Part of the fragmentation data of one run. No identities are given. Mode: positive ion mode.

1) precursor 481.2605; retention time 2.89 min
481.2627 : 100; 479.1833 : 11; 479.1540 : 7; 469.7305 : 7; 396.0628 : 7; 391.2059 : 6; 376.1661 : 7; 373.0113 : 8; 362.1176 : 7; 359.0601 : 7; 354.0842 : 6; 317.7404 : 7; 286.0742 : 6; 284.0648 : 6; 283.1497 : 6; 279.1186 : 6; 266.1584 : 6; 243.0761 : 6; 235.0976 : 6; 229.0389 : 6; 194.9086 : 7; 181.0033 : 6

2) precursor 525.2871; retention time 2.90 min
525.2879 : 100; 522.6691 : 11; 521.6549 : 10; 507.1561 : 10; 437.1780 : 12; 418.0375 : 10; 391.2334 : 10; 385.9917 : 10; 381.1077 : 12; 349.0315 : 10; 348.6820 : 11; 342.1276 : 12; 339.1376 : 10; 325.1410 : 11; 323.1630 : 10; 320.0648 : 10; 229.0961 : 11; 223.0811 : 15; 209.1183 : 9; 193.0984 : 10; 163.1108 : 9; 139.0554 : 12

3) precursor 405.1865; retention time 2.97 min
405.1870 : 100; 403.1733 : 35; 390.1776 : 12; 388.1819 : 16; 355.0929 : 15; 347.1190 : 12; 341.1305 : 12; 330.0904 : 12; 311.1076 : 13; 299.1792 : 16; 298.0805 : 12; 294.0396 : 15; 284.0545 : 12; 273.0600 : 12; 238.0689 : 12; 235.0537 : 12; 215.0394 : 13; 212.1134 : 13; 209.1176 : 21; 184.0524 : 12; 177.0222 : 14; 123.0500 : 14

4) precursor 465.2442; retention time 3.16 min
465.2447 : 100; 463.7076 : 17; 463.2289 : 70; 445.2106 : 13; 440.2513 : 12; 412.2700 : 12; 385.1601 : 14; 350.7261 : 13; 324.1949 : 12; 323.1136 : 21; 316.0813 : 11; 297.1165 : 13; 293.1320 : 15; 289.1329 : 16; 281.1308 : 12; 281.1044 : 11; 267.1224 : 25; 253.1080 : 20; 250.1274 : 11; 195.0980 : 15; 181.1108 : 12; 157.0876 : 11

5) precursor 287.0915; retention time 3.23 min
287.0935 : 100; 285.2996 : 14; 285.1141 : 41; 247.0956 : 22; 245.0339 : 11; 242.0750 : 12; 219.0568 : 11; 215.1176 : 11; 211.0597 : 16; 210.0808 : 11; 209.1087 : 15; 203.0642 : 11; 200.0971 : 12; 188.0432 : 11; 181.0874 : 13; 173.0981 : 11; 172.1261 : 12; 167.1055 : 11; 150.9742 : 11; 122.1005 : 11; 119.0540 : 11; 105.0670 : 11

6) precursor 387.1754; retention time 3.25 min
387.1794 : 100; 385.2803 : 40; 385.1642 : 50; 384.2188 : 20; 371.1801 : 38; 371.1457 : 29; 343.1468 : 28; 316.0471 : 21; 289.0986 : 20; 269.1150 : 23; 255.1481 : 24; 243.1445 : 20; 221.1177 : 23; 215.1098 : 20; 211.0310 : 20; 201.0894 : 20; 185.0151 : 21; 173.1015 : 21; 161.0979 : 20; 150.0659 : 21; 131.0854 : 41; 124.9896 : 21

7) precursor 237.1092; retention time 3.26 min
237.1097 : 100; 234.2175 : 11; 229.0421 : 10; 221.0497 : 15; 219.1375 : 18; 206.9970 : 10; 196.0943 : 9; 187.0130 : 10; 181.0812 : 12; 180.0498 : 12; 176.0996 : 10; 166.0446 : 10; 165.0245 : 12; 156.9728 : 9; 152.9936 : 11; 151.0770 : 16; 149.0947 : 9; 147.0555 : 10; 145.0676 : 16; 142.0142 : 10; 141.0245 : 9; 105.0677 : 13

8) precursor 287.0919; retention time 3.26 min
287.0918 : 100; 285.2807 : 13; 285.1161 : 38; 256.1021 : 10; 231.0647 : 10; 227.0903 : 13; 225.0743 : 9; 221.1334 : 9; 216.0654 : 9; 211.0923 : 11; 210.1472 : 9; 209.0523 : 10; 187.0757 : 9; 163.0804 : 9; 155.0487 : 10; 143.0859 : 12; 138.0154 : 9; 133.0548 : 9; 126.0644 : 9; 115.0555 : 15; 104.0637 : 10; 97.0387 : 10

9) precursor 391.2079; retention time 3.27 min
391.2068 : 100; 389.2452 : 12; 389.1926 : 39; 389.1241 : 11; 388.2751 : 10; 365.0249 : 10; 339.0866 : 9; 305.1374 : 9; 302.1772 : 12; 293.1432 : 13; 285.1074 : 9; 273.1452 : 11; 249.0392 : 9; 242.0813 : 9; 222.1133 : 12; 207.1459 : 9; 174.0980 : 9; 139.1118 : 9; 137.0421 : 9; 132.0900 : 9; 132.0306 : 11; 95.0503 : 11

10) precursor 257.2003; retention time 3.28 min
257.2015 : 100; 255.1844 : 10; 255.1163 : 14; 244.1077 : 5; 234.9412 : 6; 215.1022 : 5; 215.0077 : 5; 195.0756 : 5; 192.1125 : 5; 190.0985 : 5; 187.1284 : 12; 182.0869 : 5; 181.0860 : 12; 179.1032 : 7; 179.0691 : 7; 173.0544 : 5; 153.0576 : 5; 151.0755 : 8; 142.0759 : 6; 107.0862 : 5; 106.0793 : 9; 105.0691 : 19

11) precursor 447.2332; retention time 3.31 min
447.2367 : 100; 445.2190 : 33; 429.2189 : 11; 402.3941 : 10; 400.2212 : 10; 387.0878 : 11; 371.1842 : 9; 366.1285 : 10; 303.1259 : 14; 263.1185 : 12; 247.1520 : 10; 243.0945 : 9; 212.1486 : 9; 203.1068 : 10; 202.0898 : 11; 184.1310 : 9; 179.0781 : 10; 175.0842 : 10; 161.0182 : 10; 144.0804 : 11; 105.0691 : 9; 79.1061 : 10

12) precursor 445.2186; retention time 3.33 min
445.2163 : 100; 443.2339 : 17; 443.2007 : 24; 430.3014 : 17; 427.2184 : 19; 412.2794 : 24; 407.1249 : 19; 404.2362 : 17; 384.1131 : 18; 382.1808 : 18; 332.1003 : 18; 282.0891 : 20; 245.1065 : 18; 211.1494 : 18; 205.0944 : 19; 191.1122 : 19; 181.1265 : 18; 181.0863 : 16; 151.0744 : 29; 129.0690 : 17; 125.0429 : 16; 109.0640 : 24

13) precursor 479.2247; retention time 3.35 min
479.2243 : 100; 477.2135 : 40; 477.1249 : 10; 461.2150 : 11; 459.2050 : 7; 422.1741 : 9; 403.1602 : 8; 398.2008 : 7; 373.0922 : 8; 363.1639 : 10; 353.1450 : 7; 335.1163 : 8; 306.1375 : 7; 305.1338 : 16; 293.1285 : 8; 275.1337 : 10; 265.1381 : 9; 263.1250 : 8; 251.1258 : 10; 249.1130 : 9; 247.0891 : 8; 175.0947 : 10

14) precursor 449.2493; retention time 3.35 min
449.2514 : 69; 447.2923 : 11; 447.2349 : 100; 429.2218 : 10; 429.1547 : 9; 412.2835 : 12; 404.1765 : 9; 373.2075 : 9; 371.1725 : 10; 355.1038 : 9; 279.1187 : 15; 277.1404 : 10; 268.1396 : 9; 267.1265 : 9; 262.1184 : 9; 255.1823 : 10; 249.0705 : 9; 234.1212 : 10; 217.0846 : 12; 201.1232 : 12; 123.1186 : 10; 107.0840 : 16

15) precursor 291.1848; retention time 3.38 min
291.1848 : 100; 289.1911 : 12; 275.1365 : 7; 274.1865 : 6; 231.0618 : 7; 228.0927 : 12; 219.1365 : 7; 213.1325 : 7; 213.0901 : 7; 212.1225 : 6; 190.0547 : 7; 183.0120 : 6; 173.0466 : 7; 168.0873 : 7; 160.1228 : 7; 154.0467 : 7; 132.0558 : 7; 121.0998 : 6; 115.9475 : 6; 112.9899 : 7; 105.0713 : 11; 104.9916 : 7

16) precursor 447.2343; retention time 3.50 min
447.2341 : 100; 445.2186 : 20; 444.2033 : 6; 444.1297 : 3; 430.2917 : 3; 429.2166 : 4; 427.2072 : 3; 417.2264 : 4; 413.2831 : 5; 412.2886 : 12; 401.1971 : 3; 334.1673 : 4; 263.1260 : 4; 250.1109 : 4; 243.0966 : 4; 235.0964 : 4; 233.1128 : 6; 227.1736 : 4; 210.1151 : 4; 191.0736 : 3; 178.0565 : 6; 175.0746 : 3

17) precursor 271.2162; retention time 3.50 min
271.2159 : 100; 269.1355 : 9; 255.2169 : 5; 253.1259 : 6; 251.1318 : 9; 223.0571 : 5; 215.1066 : 5; 212.1365 : 6; 201.1348 : 11; 195.0971 : 7; 193.1278 : 5; 192.1397 : 7; 192.0846 : 5; 189.1335 : 5; 181.0166 : 5; 171.0388 : 5; 151.0777 : 5; 147.0770 : 7; 141.9143 : 5; 121.0689 : 5; 121.0491 : 5; 103.0529 : 7

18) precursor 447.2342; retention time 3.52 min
447.2346 : 100; 445.2635 : 6; 445.2194 : 47; 437.2150 : 4; 430.2973 : 4; 429.2289 : 11; 428.1975 : 5; 423.0450 : 4; 412.2876 : 9; 405.1861 : 4; 403.1442 : 4; 401.1952 : 6; 394.0844 : 4; 387.2044 : 5; 349.1185 : 4; 313.1377 : 5; 304.1334 : 4; 277.1354 : 4; 233.1105 : 9; 207.0988 : 4; 183.1193 : 6; 145.1043 : 5

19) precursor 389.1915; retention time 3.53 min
389.1938 : 100; 387.2578 : 27; 387.2309 : 19; 387.1760 : 50; 373.1971 : 38; 371.1795 : 18; 350.1996 : 13; 347.2264 : 18; 345.2095 : 14; 344.1544 : 14; 327.0418 : 13; 319.1074 : 13; 313.1765 : 19; 302.1489 : 15; 291.1321 : 15; 267.1591 : 13; 251.0885 : 15; 245.1250 : 13; 205.0847 : 21; 187.0753 : 17; 175.0759 : 18; 165.1044 : 13

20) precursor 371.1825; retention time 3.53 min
371.1825 : 100; 369.3097 : 17; 369.2536 : 29; 369.1189 : 17; 332.1897 : 23; 307.1198 : 19; 293.1547 : 30; 275.1358 : 17; 266.1126 : 18; 230.9674 : 17; 199.0291 : 17; 189.0677 : 16; 182.0919 : 18; 166.0725 : 18; 165.1119 : 17; 165.0200 : 19; 152.9662 : 16; 144.1087 : 17; 131.0839 : 19; 130.0913 : 18; 119.0538 : 18; 99.0417 : 17

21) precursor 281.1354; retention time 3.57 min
281.1365 : 100; 279.1568 : 5; 279.1222 : 13; 263.1706 : 2; 261.1157 : 3; 247.1279 : 4; 245.0787 : 3; 237.0768 : 3; 235.1333 : 3; 228.0917 : 3; 223.0945 : 9; 219.1026 : 4; 219.0831 : 4; 203.1066 : 4; 203.0653 : 4; 201.0887 : 3; 193.0827 : 3; 191.1058 : 2; 177.0884 : 8; 171.1197 : 2; 167.0034 : 3; 86.0163 : 2

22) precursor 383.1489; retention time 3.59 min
383.1493 : 100; 381.2258 : 13; 381.1895 : 19; 363.2589 : 11; 349.1211 : 15; 344.2148 : 13; 335.2202 : 11; 331.1151 : 13; 303.1217 : 14; 301.2230 : 14; 263.1249 : 11; 261.1107 : 12; 255.1570 : 14; 235.1334 : 11; 227.1130 : 11; 206.0674 : 11; 193.0864 : 11; 185.0903 : 12; 175.1151 : 17; 142.1019 : 12; 142.0592 : 11; 93.0027 : 11

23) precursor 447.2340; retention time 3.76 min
447.2354 : 100; 445.2162 : 48; 431.2498 : 11; 401.1913 : 11; 393.2042 : 8; 373.1920 : 8; 319.1469 : 8; 301.1064 : 8; 289.2507 : 10; 289.1059 : 8; 266.1584 : 8; 260.0537 : 8; 221.0909 : 8; 207.1027 : 7; 204.0835 : 8; 203.1519 : 8; 189.0844 : 9; 153.0534 : 8; 150.0438 : 8; 149.0605 : 8; 97.8708 : 7; 93.0909 : 8

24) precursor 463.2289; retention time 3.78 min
463.2296 : 100; 461.2142 : 37; 445.2144 : 8; 430.2936 : 7; 429.2244 : 8; 419.2079 : 8; 418.1863 : 7; 417.1890 : 10; 412.2860 : 13; 403.2066 : 5; 401.2344 : 6; 361.1590 : 8; 359.1817 : 8; 347.1454 : 7; 337.2483 : 5; 331.1541 : 5; 321.1314 : 5; 319.1506 : 7; 317.1367 : 6; 307.1483 : 5; 277.1410 : 10; 221.1148 : 6

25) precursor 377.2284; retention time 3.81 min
377.2285 : 100; 375.2125 : 41; 375.1764 : 13; 359.2130 : 7; 359.1790 : 7; 357.2522 : 7; 345.1567 : 6; 316.1920 : 11; 314.1426 : 6; 291.0713 : 5; 275.0965 : 6; 240.1372 : 6; 237.0751 : 7; 235.0294 : 6; 212.0903 : 7; 204.1460 : 6; 203.0640 : 5; 183.1222 : 8; 183.0737 : 6; 151.0182 : 6; 148.0417 : 6; 117.0730 : 5

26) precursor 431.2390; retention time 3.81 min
431.2405 : 100; 429.2235 : 46; 428.2250 : 10; 397.1957 : 14; 389.1832 : 10; 351.1579 : 13; 351.0087 : 10; 348.2251 : 11; 345.1937 : 11; 339.1559 : 13; 330.9229 : 11; 318.1308 : 10; 292.1113 : 10; 286.1584 : 11; 261.1201 : 11; 249.1062 : 12; 243.1009 : 12; 243.0730 : 12; 207.0956 : 13; 159.0190 : 10; 151.0402 : 11; 146.0699 : 10

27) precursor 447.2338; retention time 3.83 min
447.2344 : 100; 445.2196 : 57; 444.2103 : 4; 431.3023 : 5; 431.2360 : 7; 429.2242 : 7; 413.2238 : 4; 403.2094 : 15; 401.2012 : 5; 391.2041 : 4; 389.1745 : 4; 333.1699 : 4; 331.1457 : 6; 303.1542 : 7; 263.1298 : 6; 249.1068 : 5; 247.1260 : 8; 243.0991 : 4; 233.1138 : 7; 230.0932 : 5; 159.0856 : 6; 137.0593 : 4

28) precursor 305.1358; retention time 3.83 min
305.1366 : 100; 303.2155 : 7; 303.1572 : 24; 270.1274 : 8; 263.1629 : 7; 263.1190 : 9; 247.0982 : 8; 241.0784 : 8; 227.9915 : 7; 204.1116 : 7; 193.1202 : 9; 185.0174 : 8; 175.1127 : 7; 174.0923 : 7; 167.0691 : 7; 160.1325 : 7; 143.0855 : 8; 141.0737 : 10; 138.9660 : 7; 138.1226 : 8; 123.0830 : 7; 105.0719 : 9

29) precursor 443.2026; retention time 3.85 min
443.2019 : 100; 441.6539 : 23; 441.2785 : 24; 441.2453 : 23; 441.2231 : 19; 403.1654 : 28; 401.1897 : 44; 399.1700 : 22; 371.1927 : 19; 358.1964 : 31; 331.1505 : 24; 317.1512 : 20; 299.1292 : 29; 283.1493 : 19; 266.1709 : 29; 263.1240 : 64; 256.0728 : 19; 254.1184 : 25; 201.0974 : 19; 151.0815 : 21; 147.0937 : 24; 132.0840 : 21

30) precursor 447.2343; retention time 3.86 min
447.2337 : 100; 445.2162 : 66; 444.2031 : 6; 429.2244 : 7; 404.2155 : 6; 403.2051 : 20; 401.2088 : 8; 384.1280 : 6; 303.1511 : 6; 300.1254 : 7; 299.1566 : 7; 277.1397 : 9; 273.1418 : 6; 266.1743 : 10; 265.1384 : 7; 263.1257 : 12; 249.1076 : 6; 233.1153 : 7; 207.0336 : 6; 193.0814 : 8; 181.1020 : 5; 181.0816 : 6

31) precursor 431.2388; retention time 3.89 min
431.2377 : 100; 429.2242 : 34; 413.2015 : 8; 390.1941 : 10; 389.2405 : 12; 389.1852 : 8; 319.1284 : 9; 303.1373 : 11; 254.0891 : 8; 253.1179 : 11; 249.1085 : 11; 231.1366 : 11; 208.1462 : 9; 204.1529 : 8; 203.0267 : 8; 194.1088 : 8; 190.1199 : 8; 187.1105 : 8; 187.0805 : 9; 163.1181 : 11; 131.0874 : 8; 95.0500 : 9

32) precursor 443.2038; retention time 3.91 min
443.2005 : 100; 441.2129 : 42; 403.1781 : 58; 401.1927 : 43; 390.2415 : 45; 337.1023 : 36; 316.1632 : 42; 272.0708 : 37; 263.1261 : 86; 263.0919 : 51; 254.1020 : 38; 247.0936 : 59; 237.1177 : 40; 233.0885 : 36; 225.1085 : 36; 203.1063 : 41; 193.0898 : 36; 191.1450 : 44; 190.1282 : 36; 185.0943 : 59; 152.0739 : 38; 107.0488 : 53

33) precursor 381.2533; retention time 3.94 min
381.2525 : 100; 379.2872 : 11; 379.2110 : 10; 347.1882 : 18; 339.2111 : 16; 336.2260 : 9; 301.2259 : 9; 259.1042 : 14; 256.1111 : 10; 249.1455 : 14; 240.1369 : 15; 227.0520 : 9; 226.1562 : 10; 223.0690 : 10; 203.1044 : 13; 155.1103 : 9; 155.0781 : 10; 152.1157 : 11; 151.1151 : 10; 140.1275 : 9; 137.0535 : 10; 129.0718 : 10

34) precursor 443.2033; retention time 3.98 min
443.1987 : 100; 441.3091 : 37; 429.2200 : 66; 399.1807 : 54; 375.1435 : 36; 367.1186 : 38; 358.1778 : 41; 322.1366 : 38; 299.1228 : 56; 285.1635 : 52; 249.1126 : 41; 247.0906 : 36; 236.1106 : 36; 233.1130 : 46; 229.0809 : 37; 191.0680 : 35; 181.0875 : 49; 175.0733 : 41; 173.0358 : 38; 165.0558 : 47; 163.0758 : 47; 117.0686 : 61

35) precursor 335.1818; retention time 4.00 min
335.1832 : 100; 333.2081 : 16; 333.1639 : 11; 319.2286 : 10; 319.1220 : 9; 317.2137 : 16; 315.1951 : 14; 299.2042 : 10; 297.1791 : 9; 295.2394 : 21; 277.1448 : 9; 273.2115 : 9; 257.1591 : 9; 249.1489 : 9; 237.1198 : 11; 211.1205 : 14; 163.0741 : 9; 147.1164 : 15; 143.0891 : 10; 131.0840 : 8; 109.1035 : 10; 107.0860 : 12

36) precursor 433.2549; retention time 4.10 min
433.2555 : 100; 431.2407 : 62; 430.2896 : 2; 430.2350 : 4; 393.2206 : 3; 387.2060 : 3; 363.1220 : 3; 357.1708 : 2; 335.1859 : 2; 321.1306 : 3; 316.1990 : 3; 278.0588 : 2; 269.1193 : 2; 247.1308 : 2; 245.1512 : 3; 235.0599 : 3; 229.0841 : 3; 214.1183 : 2; 203.0754 : 2; 183.1168 : 3; 132.0807 : 2; 109.0973 : 3

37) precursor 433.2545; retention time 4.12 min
433.2570 : 100; 431.3391 : 3; 431.2407 : 74; 430.2236 : 7; 429.2189 : 9; 413.2341 : 3; 403.2009 : 2; 389.1974 : 3; 368.1497 : 2; 347.1472 : 2; 331.1858 : 3; 265.1034 : 2; 237.0799 : 2; 233.1154 : 2; 225.1431 : 3; 219.0990 : 4; 217.1216 : 3; 193.0913 : 3; 155.0692 : 3; 137.0460 : 2; 127.0750 : 4; 105.0691 : 4

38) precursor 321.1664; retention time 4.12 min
321.1685 : 100; 319.2273 : 19; 319.1836 : 13; 319.1503 : 25; 302.2153 : 22; 301.2184 : 30; 283.2940 : 10; 265.1919 : 16; 259.1278 : 25; 232.1308 : 16; 215.1507 : 10; 200.1507 : 11; 191.1408 : 14; 174.0600 : 14; 173.1294 : 17; 173.0574 : 23; 159.1180 : 15; 149.1271 : 11; 145.1029 : 22; 143.0887 : 10; 119.0870 : 20; 105.0696 : 17

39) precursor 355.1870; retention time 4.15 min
355.1889 : 100; 353.1800 : 14; 337.1785 : 20; 336.2561 : 14; 335.2177 : 16; 223.1465 : 12; 208.1352 : 12; 207.0054 : 11; 205.1226 : 20; 203.0669 : 18; 201.0921 : 17; 187.0047 : 13; 181.0980 : 13; 175.0860 : 13; 165.1046 : 12; 153.0674 : 12; 148.0732 : 11; 146.1084 : 12; 139.1211 : 11; 128.0610 : 15; 117.0631 : 12; 102.9863 : 12

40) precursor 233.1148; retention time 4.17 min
233.1138 : 100; 231.1333 : 13; 225.0829 : 7; 217.0843 : 7; 207.0301 : 8; 191.0692 : 11; 190.1530 : 8; 189.1717 : 8; 189.1334 : 7; 188.0444 : 7; 161.0633 : 7; 160.0621 : 8; 147.1083 : 9; 147.0552 : 7; 131.0533 : 7; 122.0673 : 9; 118.0764 : 7; 117.0686 : 9; 107.0468 : 8; 106.0197 : 8; 105.0709 : 9; 91.0551 : 7

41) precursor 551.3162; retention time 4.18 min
551.3186 : 61; 549.3012 : 100; 548.3062 : 14; 445.2292 : 16; 439.3609 : 14; 417.2228 : 24; 384.2344 : 14; 329.1715 : 15; 329.1307 : 16; 327.1597 : 17; 321.1574 : 13; 301.1339 : 13; 249.1071 : 24; 247.1289 : 18; 239.1479 : 13; 239.1110 : 19; 218.1240 : 13; 169.1076 : 13; 151.0694 : 13; 149.0610 : 16; 128.0766 : 13; 128.0495 : 14

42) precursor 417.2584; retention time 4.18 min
417.2640 : 94; 415.2421 : 100; 415.2095 : 25; 414.2310 : 21; 401.2733 : 26; 377.2198 : 37; 373.2589 : 18; 373.1960 : 21; 356.1880 : 20; 343.1490 : 18; 341.1404 : 19; 330.1662 : 18; 327.1404 : 19; 307.1442 : 18; 304.1928 : 17; 300.1617 : 20; 249.1769 : 19; 209.1243 : 19; 187.1114 : 18; 167.0705 : 17; 146.1082 : 19; 136.0766 : 20

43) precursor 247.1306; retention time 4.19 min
247.1317 : 100; 245.1520 : 1; 245.0739 : 1; 225.0436 : 1; 206.0862 : 1; 205.0847 : 12; 143.0874 : 1

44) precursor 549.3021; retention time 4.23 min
549.3071 : 100; 547.3520 : 11; 547.2905 : 33; 546.2741 : 10; 461.2465 : 10; 417.2354 : 16; 389.2330 : 12; 350.2007 : 11; 335.2278 : 9; 329.1655 : 10; 327.1544 : 9; 326.1733 : 15; 317.1737 : 11; 287.1666 : 11; 275.1796 : 10; 264.1657 : 10; 263.1155 : 9; 249.1072 : 14; 247.1316 : 23; 217.1213 : 13; 189.1222 : 10; 161.0545 : 20

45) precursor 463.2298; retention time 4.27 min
463.2293 : 100; 461.2133 : 21; 430.2266 : 15; 429.2253 : 37; 418.1872 : 10; 417.1868 : 54; 377.1577 : 15; 359.1800 : 20; 345.1654 : 14; 331.1494 : 12; 319.1489 : 12; 317.1347 : 33; 315.1579 : 12; 306.1392 : 12; 305.1351 : 39; 253.1085 : 13; 248.1307 : 10; 247.1305 : 24; 233.1166 : 16; 205.0796 : 21; 193.0838 : 30; 181.0829 : 31

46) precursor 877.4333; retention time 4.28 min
467.2607 : 3; 466.2415 : 4; 465.2397 : 8; 464.2325 : 11; 463.2310 : 39; 461.2133 : 2; 453.1700 : 3; 447.2341 : 2; 439.1960 : 5; 438.1965 : 26; 437.1935 : 100; 435.2657 : 5; 434.2590 : 2; 433.2539 : 8; 429.2264 : 4; 319.1513 : 2; 317.1324 : 2; 305.1327 : 2; 193.0828 : 3; 181.0809 : 2

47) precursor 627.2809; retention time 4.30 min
627.2797 : 100; 625.3008 : 7; 625.2559 : 6; 596.2558 : 6; 568.2631 : 15; 567.2570 : 17; 565.2932 : 5; 526.2607 : 4; 507.2422 : 7; 496.2315 : 6; 494.2349 : 8; 493.2366 : 5; 464.2212 : 5; 436.2213 : 5; 359.1906 : 5; 357.2034 : 9; 331.2016 : 6; 267.1170 : 5; 217.1607 : 4; 185.0962 : 7; 145.1004 : 4; 133.0661 : 6

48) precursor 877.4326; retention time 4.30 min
466.2458 : 4; 465.2473 : 13; 464.2322 : 19; 463.2298 : 40; 461.2158 : 7; 451.2626 : 5; 450.2580 : 4; 449.2492 : 5; 447.2332 : 4; 445.2231 : 4; 439.1975 : 5; 438.1967 : 36; 437.1929 : 100; 435.2685 : 5; 434.2594 : 4; 433.2547 : 9; 431.2404 : 4; 346.1717 : 4; 345.1684 : 6; 233.1127 : 7; 193.0841 : 4; 181.0859 : 4

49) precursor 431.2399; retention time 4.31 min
431.2405 : 100; 429.2238 : 39; 428.2148 : 4; 416.2424 : 4; 415.2429 : 6; 414.2356 : 3; 413.2357 : 5; 387.2101 : 7; 386.2026 : 4; 385.1975 : 13; 383.1820 : 4; 369.2398 : 3; 345.1658 : 4; 344.1929 : 4; 332.1594 : 3; 331.1502 : 3; 283.1323 : 3; 245.1148 : 4; 233.1150 : 5; 232.1426 : 6; 231.1319 : 3; 192.1123 : 5

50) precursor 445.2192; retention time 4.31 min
445.2193 : 100; 443.2368 : 10; 443.2008 : 7; 429.2212 : 6; 428.2042 : 6; 427.2100 : 10; 401.1890 : 6; 400.1835 : 10; 399.1790 : 26; 345.1695 : 10; 301.1428 : 7; 300.1256 : 10; 299.1221 : 13; 275.1268 : 6; 263.1209 : 6; 259.1323 : 6; 249.1105 : 6; 247.1278 : 12; 245.1112 : 7; 239.0343 : 6; 215.1080 : 6; 193.0824 : 10

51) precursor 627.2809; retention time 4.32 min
627.2802 : 100; 625.4334 : 11; 625.2726 : 19; 568.2566 : 25; 567.2599 : 46; 540.2265 : 12; 464.2253 : 12; 461.3353 : 11; 449.1962 : 12; 413.7392 : 12; 412.1699 : 11; 388.1728 : 11; 359.1921 : 12; 354.0730 : 11; 334.2076 : 12; 285.1896 : 12; 267.1626 : 12; 232.1033 : 12; 147.0819 : 11; 141.0716 : 12; 121.0996 : 14; 105.0729 : 23

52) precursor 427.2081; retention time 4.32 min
427.2098 : 100; 389.6761 : 24; 377.6692 : 23; 325.2666 : 20; 295.1089 : 20; 287.1896 : 21; 285.1829 : 27; 265.1462 : 21; 249.1489 : 24; 227.1392 : 20; 223.0942 : 39; 205.0918 : 23; 201.0794 : 21; 177.0859 : 24; 175.0498 : 21; 165.0984 : 23; 149.0633 : 22; 145.0613 : 21; 125.0607 : 21; 121.0668 : 35; 113.0659 : 29; 109.0661 : 35

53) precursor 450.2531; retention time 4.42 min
450.2580 : 47; 448.2408 : 71; 447.2336 : 100; 431.2328 : 27; 413.2318 : 28; 401.1912 : 26; 363.1781 : 27; 361.1617 : 42; 350.1558 : 20; 345.1693 : 17; 313.1833 : 18; 305.1358 : 20; 303.1570 : 33; 259.1306 : 17; 249.1122 : 28; 236.1264 : 17; 233.1116 : 29; 229.1206 : 17; 207.0975 : 19; 193.0844 : 36; 163.0734 : 18; 147.0411 : 17

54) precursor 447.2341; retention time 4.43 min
447.2344 : 100; 445.2199 : 73; 431.2451 : 10; 429.2212 : 12; 427.2111 : 11; 415.2456 : 13; 413.2322 : 14; 411.2145 : 11; 402.2011 : 9; 401.1951 : 13; 399.1790 : 30; 361.1620 : 12; 349.1624 : 10; 341.1729 : 10; 303.1579 : 16; 301.1403 : 14; 299.1270 : 15; 247.1306 : 10; 235.1307 : 18; 233.1149 : 13; 193.0847 : 15; 181.0821 : 10

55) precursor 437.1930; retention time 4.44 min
437.1941 : 100; 435.2700 : 56; 434.2610 : 45; 416.2613 : 13; 388.2201 : 13; 375.2643 : 10; 359.2215 : 16; 357.2349 : 9; 349.1976 : 9; 335.1769 : 10; 333.1652 : 9; 306.1798 : 12; 289.1753 : 8; 269.1350 : 8; 248.1410 : 9; 221.1210 : 11; 211.1112 : 11; 209.1332 : 9; 181.0814 : 11; 177.0943 : 16; 164.1448 : 13; 162.0986 : 8

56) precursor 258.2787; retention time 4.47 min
258.2798 : 100; 256.2988 : 19; 223.0668 : 3; 217.1460 : 6; 217.0909 : 3; 214.1014 : 3; 207.1061 : 3; 207.0087 : 3; 205.0804 : 3; 204.0840 : 3; 179.0091 : 3; 173.1275 : 3; 171.1174 : 3; 155.0901 : 3; 149.0949 : 3; 145.1049 : 5; 137.0610 : 3; 134.1062 : 3; 130.9968 : 3; 128.0613 : 3; 122.0941 : 3; 111.1171 : 3

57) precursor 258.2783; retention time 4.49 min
258.2802 : 100; 256.2998 : 11; 239.1349 : 2; 223.1500 : 2; 204.0925 : 3; 203.0702 : 3; 200.1932 : 2; 199.1283 : 5; 199.1077 : 2; 198.1176 : 3; 197.0992 : 2; 195.1954 : 2; 183.1199 : 2; 179.0597 : 2; 168.0874 : 3; 159.0018 : 2; 155.0923 : 3; 137.0446 : 2; 131.0861 : 3; 129.0690 : 3; 117.0733 : 5; 115.0514 : 2

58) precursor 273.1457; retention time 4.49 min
273.1463 : 100; 271.3402 : 9; 271.2484 : 8; 271.1656 : 19; 235.1372 : 13; 225.2151 : 12; 224.1322 : 9; 187.1140 : 9; 187.0051 : 8; 183.1157 : 8; 173.1024 : 9; 171.1174 : 15; 166.0398 : 9; 165.0615 : 8; 155.9771 : 8; 155.0851 : 15; 151.1066 : 9; 146.0341 : 8; 144.0853 : 9; 143.0875 : 9; 129.0677 : 8; 117.0712 : 13

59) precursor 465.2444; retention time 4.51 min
465.2428 : 100; 463.2319 : 73; 462.2851 : 32; 431.2421 : 20; 417.1919 : 26; 331.1523 : 26; 319.1534 : 64; 317.1405 : 28; 306.1411 : 30; 305.1345 : 68; 276.1386 : 35; 275.1212 : 22; 273.1440 : 22; 265.1102 : 20; 261.1482 : 32; 249.1105 : 39; 247.1309 : 56; 234.1212 : 35; 233.1167 : 44; 221.1117 : 31; 192.1183 : 21; 181.0839 : 45

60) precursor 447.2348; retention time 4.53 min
447.2348 : 100; 445.2593 : 19; 445.2166 : 14; 429.2240 : 26; 413.2269 : 24; 401.1926 : 13; 399.2446 : 12; 371.1822 : 15; 361.1623 : 32; 333.1689 : 14; 317.1720 : 18; 303.1577 : 15; 301.1426 : 15; 289.1414 : 19; 277.1388 : 22; 273.1448 : 12; 263.1207 : 18; 253.1022 : 16; 249.0895 : 14; 247.1284 : 15; 233.1155 : 26; 193.0829 : 12

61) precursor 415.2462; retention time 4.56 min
415.2460 : 100; 413.2297 : 10; 398.2378 : 3; 397.2343 : 10; 373.2006 : 3; 370.2051 : 5; 369.2037 : 33; 345.2050 : 3; 329.1724 : 8; 328.2001 : 16; 327.1922 : 4; 317.1725 : 4; 288.1696 : 7; 273.1451 : 11; 269.1510 : 5; 234.1214 : 4; 233.1150 : 15; 229.1207 : 6; 227.1040 : 3; 221.1143 : 4; 194.0901 : 4; 193.0840 : 7

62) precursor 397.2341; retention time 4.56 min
397.2354 : 100; 395.2772 : 2; 395.2236 : 3; 381.2464 : 2; 358.2010 : 2; 355.1915 : 3; 334.2001 : 4; 324.2015 : 2; 317.2115 : 3; 284.2171 : 2; 265.0751 : 2; 257.1509 : 2; 256.1752 : 2; 248.2137 : 2; 221.1591 : 2; 207.1354 : 2; 181.1025 : 2; 179.0700 : 2; 177.1246 : 3; 151.1161 : 2; 131.0821 : 3; 119.0897 : 2

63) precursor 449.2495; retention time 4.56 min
449.2466 : 100; 447.2410 : 43; 416.2478 : 13; 403.1768 : 16; 401.1734 : 24; 361.1619 : 20; 315.1595 : 17; 305.1372 : 17; 303.1556 : 25; 293.1406 : 18; 289.1175 : 21; 277.1478 : 20; 273.1469 : 13; 261.0895 : 23; 258.1668 : 15; 249.1407 : 15; 249.0929 : 24; 233.1156 : 16; 231.1341 : 16; 211.0569 : 15; 189.0872 : 14; 107.0500 : 14

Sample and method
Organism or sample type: Cyanobacteria
Acquired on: maXis
Preparation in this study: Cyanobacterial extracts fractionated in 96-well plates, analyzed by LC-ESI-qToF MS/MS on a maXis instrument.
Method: LC-ESI-qToF MS/MS, maXis
Title: Cyanobacteria
MassIVE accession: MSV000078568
